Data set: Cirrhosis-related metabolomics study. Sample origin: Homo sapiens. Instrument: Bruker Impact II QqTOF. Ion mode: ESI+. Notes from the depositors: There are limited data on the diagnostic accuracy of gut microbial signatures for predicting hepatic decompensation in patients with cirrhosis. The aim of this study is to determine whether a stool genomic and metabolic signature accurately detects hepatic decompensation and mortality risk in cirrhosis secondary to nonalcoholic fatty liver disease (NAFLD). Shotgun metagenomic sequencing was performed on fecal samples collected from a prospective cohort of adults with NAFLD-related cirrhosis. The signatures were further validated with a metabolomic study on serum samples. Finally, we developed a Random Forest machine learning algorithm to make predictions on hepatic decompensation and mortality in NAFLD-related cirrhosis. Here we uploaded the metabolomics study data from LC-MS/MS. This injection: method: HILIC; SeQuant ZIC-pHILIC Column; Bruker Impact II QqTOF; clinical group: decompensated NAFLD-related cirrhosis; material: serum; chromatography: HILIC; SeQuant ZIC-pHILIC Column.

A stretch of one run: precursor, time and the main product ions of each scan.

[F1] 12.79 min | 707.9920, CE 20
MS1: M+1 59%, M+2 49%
363.016 (rel. int. 100),
478.010 (rel. int. 96),
248.021 (rel. int. 88),
133.027 (rel. int. 51),
707.998 (rel. int. 21),
365.012 (rel. int. 20),
593.006 (rel. int. 20),
480.002 (rel. int. 20)

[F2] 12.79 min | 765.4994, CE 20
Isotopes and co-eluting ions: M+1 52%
593.005 (rel. int. 100),
248.021 (rel. int. 83),
535.508 (rel. int. 76),
133.026 (rel. int. 62)

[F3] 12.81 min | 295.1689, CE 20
295.165 (rel. int. 100)

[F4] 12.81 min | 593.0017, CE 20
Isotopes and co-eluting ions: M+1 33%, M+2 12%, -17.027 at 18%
248.021 (rel. int. 100),
133.027 (rel. int. 59),
363.013 (rel. int. 47),
230.994 (rel. int. 23),
478.009 (rel. int. 14)

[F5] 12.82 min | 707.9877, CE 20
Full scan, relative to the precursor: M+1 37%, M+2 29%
248.020 (rel. int. 100),
478.010 (rel. int. 83),
363.015 (rel. int. 61),
133.027 (rel. int. 47)

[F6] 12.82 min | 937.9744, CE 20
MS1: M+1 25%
593.003 (rel. int. 100),
707.997 (rel. int. 71),
478.005 (rel. int. 36),
595.003 (rel. int. 29),
822.986 (rel. int. 28),
575.979 (rel. int. 23),
709.990 (rel. int. 23),
594.006 (rel. int. 22)

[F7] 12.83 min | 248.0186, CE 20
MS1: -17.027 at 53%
133.027 (rel. int. 100),
246.204 (rel. int. 50),
116.001 (rel. int. 33)

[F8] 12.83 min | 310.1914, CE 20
295.168 (rel. int. 100),
296.173 (rel. int. 17),
223.110 (rel. int. 4)

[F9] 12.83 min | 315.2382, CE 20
193.121 (rel. int. 100),
313.215 (rel. int. 47),
81.070 (rel. int. 38),
93.070 (rel. int. 30),
109.101 (rel. int. 26),
259.169 (rel. int. 26),
217.122 (rel. int. 22),
69.070 (rel. int. 22),
299.200 (rel. int. 22)

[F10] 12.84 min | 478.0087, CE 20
133.027 (rel. int. 100)

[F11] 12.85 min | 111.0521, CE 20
82.053 (rel. int. 100),
111.055 (rel. int. 79)

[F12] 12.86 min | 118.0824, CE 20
118.087 (rel. int. 100)

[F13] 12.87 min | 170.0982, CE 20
96.068 (rel. int. 100),
124.086 (rel. int. 77),
109.076 (rel. int. 47),
95.060 (rel. int. 46),
125.070 (rel. int. 33),
83.060 (rel. int. 31)

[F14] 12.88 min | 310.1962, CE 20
295.168 (rel. int. 100),
296.172 (rel. int. 17),
223.110 (rel. int. 6)

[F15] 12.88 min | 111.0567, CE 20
82.052 (rel. int. 100),
83.060 (rel. int. 62),
111.055 (rel. int. 50)

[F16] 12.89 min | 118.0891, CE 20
118.086 (rel. int. 100)

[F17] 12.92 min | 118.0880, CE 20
118.086 (rel. int. 100)

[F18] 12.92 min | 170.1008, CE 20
96.068 (rel. int. 100),
124.087 (rel. int. 59),
95.060 (rel. int. 32),
109.076 (rel. int. 32),
97.076 (rel. int. 29),
126.102 (rel. int. 19)

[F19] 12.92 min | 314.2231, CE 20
193.123 (rel. int. 100),
93.070 (rel. int. 72),
135.117 (rel. int. 42)

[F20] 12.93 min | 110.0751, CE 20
82.052 (rel. int. 100),
83.061 (rel. int. 70),
81.045 (rel. int. 52)

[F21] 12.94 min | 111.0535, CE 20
83.060 (rel. int. 100),
111.055 (rel. int. 87),
82.052 (rel. int. 68)

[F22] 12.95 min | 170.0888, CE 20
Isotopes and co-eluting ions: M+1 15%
96.068 (rel. int. 100),
124.086 (rel. int. 93),
170.092 (rel. int. 45),
109.076 (rel. int. 37),
83.060 (rel. int. 35),
95.060 (rel. int. 31),
126.103 (rel. int. 22),
97.075 (rel. int. 20),
125.070 (rel. int. 18)

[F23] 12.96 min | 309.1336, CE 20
295.169 (rel. int. 100),
223.111 (rel. int. 22),
130.050 (rel. int. 20)

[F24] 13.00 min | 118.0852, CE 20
118.086 (rel. int. 100),
72.080 (rel. int. 23)

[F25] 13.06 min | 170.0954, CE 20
96.068 (rel. int. 100),
124.086 (rel. int. 63),
170.092 (rel. int. 37),
109.076 (rel. int. 35),
95.060 (rel. int. 25),
126.102 (rel. int. 23),
83.061 (rel. int. 17),
97.075 (rel. int. 17),
81.044 (rel. int. 9),
125.070 (rel. int. 8)

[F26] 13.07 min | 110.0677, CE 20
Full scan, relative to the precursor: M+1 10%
82.052 (rel. int. 100),
110.070 (rel. int. 73),
83.061 (rel. int. 70),
81.045 (rel. int. 63)

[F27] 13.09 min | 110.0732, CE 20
83.060 (rel. int. 100),
110.071 (rel. int. 75),
82.053 (rel. int. 68)

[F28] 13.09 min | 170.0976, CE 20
96.068 (rel. int. 100),
124.087 (rel. int. 52),
109.076 (rel. int. 39),
95.060 (rel. int. 32),
126.103 (rel. int. 22),
97.075 (rel. int. 18),
83.061 (rel. int. 17),
81.045 (rel. int. 10),
68.050 (rel. int. 10)

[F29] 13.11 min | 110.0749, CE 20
83.060 (rel. int. 100),
82.053 (rel. int. 89),
81.045 (rel. int. 77),
110.071 (rel. int. 70)

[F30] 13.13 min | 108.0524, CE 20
83.060 (rel. int. 100),
81.045 (rel. int. 84),
82.053 (rel. int. 56)
